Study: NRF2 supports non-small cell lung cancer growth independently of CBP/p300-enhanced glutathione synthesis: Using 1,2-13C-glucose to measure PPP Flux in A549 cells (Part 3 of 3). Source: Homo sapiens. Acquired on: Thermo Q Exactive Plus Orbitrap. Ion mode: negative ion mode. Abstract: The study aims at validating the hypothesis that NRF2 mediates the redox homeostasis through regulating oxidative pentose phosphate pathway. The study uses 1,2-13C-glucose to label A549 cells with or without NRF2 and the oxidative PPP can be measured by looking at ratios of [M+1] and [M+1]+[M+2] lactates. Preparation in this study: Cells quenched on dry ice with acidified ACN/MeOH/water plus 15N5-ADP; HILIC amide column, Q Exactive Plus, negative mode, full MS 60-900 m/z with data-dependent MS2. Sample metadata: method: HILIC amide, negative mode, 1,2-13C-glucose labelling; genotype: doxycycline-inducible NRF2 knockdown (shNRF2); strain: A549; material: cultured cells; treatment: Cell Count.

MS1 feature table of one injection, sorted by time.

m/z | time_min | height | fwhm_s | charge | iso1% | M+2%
434.266 | 0.96 | 4.4e5 | 3 | 1 | 32 | -
305.763 | 0.96 | 3.6e5 | 3 | - | - | -
123.901 | 0.96 | 3.0e6 | 7 | - | - | -
214.832 | 0.96 | 1.9e6 | 4 | - | - | -
294.800 | 0.96 | 1.4e6 | 4 | - | - | -
374.245 | 0.96 | 8.4e5 | 2 | 1 | 27 | -
68.994 | 0.96 | 6.4e5 | 3 | - | - | -
105.954 | 0.96 | 5.3e5 | 5 | - | - | -
269.249 | 0.96 | 5.2e5 | 117 | 1 | 22 | -
281.249 | 0.96 | 5.1e5 | 23 | 1 | 21 | -
185.154 | 0.96 | 4.2e5 | 109 | - | - | -
125.096 | 0.96 | 3.8e5 | 2 | - | - | -
61.017 | 0.96 | 4.9e6 | 3 | - | - | -
126.904 | 0.96 | 4.0e6 | 4 | - | - | -
155.001 | 0.96 | 2.2e6 | 2 | 1 | 3 | -
304.770 | 0.96 | 1.2e6 | 3 | - | - | -
306.769 | 0.96 | 1.1e6 | 3 | - | - | -
426.839 | 0.96 | 7.6e5 | 5 | - | - | -
395.701 | 0.96 | 3.6e5 | 3 | - | - | -
61.987 | 0.97 | 4.1e6 | 1 | - | - | -
217.835 | 0.97 | 1.2e6 | 3 | - | - | -
158.060 | 0.97 | 1.0e6 | 2 | - | - | -
292.802 | 0.97 | 1.0e6 | 4 | - | - | -
149.944 | 0.97 | 9.4e5 | 5 | - | - | -
296.798 | 0.97 | 6.5e5 | 4 | - | - | -
241.217 | 0.97 | 5.3e5 | 89 | - | - | -
438.808 | 0.97 | 4.2e5 | 3 | - | - | -
215.837 | 0.97 | 2.3e6 | 3 | - | - | -
240.058 | 0.97 | 2.3e6 | 2 | 1 | 12 | 7
207.865 | 0.97 | 2.0e6 | 4 | - | - | -
147.946 | 0.97 | 2.0e6 | 6 | - | - | -
103.955 | 0.97 | 1.0e6 | 5 | - | - | -
224.027 | 0.97 | 8.9e5 | 2 | - | - | -
89.940 | 0.97 | 5.8e5 | 7 | - | - | -
249.032 | 0.97 | 4.5e5 | 2 | 1 | 19 | -
125.899 | 0.98 | 1.2e6 | 3 | - | - | -
323.190 | 0.98 | 5.7e5 | 2 | - | - | -
435.805 | 0.98 | 3.5e5 | 4 | - | - | -
236.879 | 0.98 | 1.1e6 | 4 | - | - | -
428.837 | 0.98 | 7.3e5 | 5 | - | - | -
